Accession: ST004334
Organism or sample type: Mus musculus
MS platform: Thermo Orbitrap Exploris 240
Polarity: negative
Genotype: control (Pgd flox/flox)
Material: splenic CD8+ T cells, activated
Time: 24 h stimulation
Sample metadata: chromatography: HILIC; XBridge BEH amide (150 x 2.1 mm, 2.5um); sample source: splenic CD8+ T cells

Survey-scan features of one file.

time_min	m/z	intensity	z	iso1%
11.31	161.041	1.1e5	-	-
11.31	179.067	9.7e4	-	-
11.31	290.088	7.8e4	-	-
11.31	212.835	3.9e4	-	-
11.31	214.833	3.4e4	-	-
11.33	144.038	5.1e5	-	-
11.33	299.098	3.7e5	1	14
11.33	73.029	3.5e5	-	-
11.33	115.040	2.6e5	-	-
11.33	227.690	2.6e5	-	-
11.33	83.014	2.3e5	-	-
11.33	97.029	1.6e5	-	-
11.33	101.022	1.4e5	-	-
11.33	117.019	6.4e4	-	-
11.33	180.054	5.3e4	-	-
11.33	223.046	4.8e4	-	-
11.33	419.139	4.5e4	-	-
11.33	401.075	3.6e4	-	-
11.33	442.125	3.6e4	-	-
11.35	225.062	6.7e5	1	8
11.35	255.233	2.8e5	-	-
11.35	75.009	1.3e5	-	-
11.35	548.172	1.3e5	-	-
11.35	205.053	1.1e5	-	-
11.35	107.035	7.7e4	-	-
11.35	171.027	6.1e4	-	-
11.35	181.079	5.3e4	-	-
11.35	103.040	5.1e4	-	-
11.35	341.107	4.0e4	-	-
11.38	125.024	5.7e5	1	7
11.38	95.014	4.7e5	-	-
11.38	269.088	4.7e5	1	11
11.38	227.693	3.2e5	-	-
11.38	91.029	1.6e5	-	-
11.38	281.070	6.3e4	-	-
11.38	641.091	5.5e4	1	36
11.38	81.035	5.3e4	-	-
11.38	129.092	5.1e4	-	-
11.38	262.063	4.5e4	-	-
11.38	367.088	4.2e4	-	-
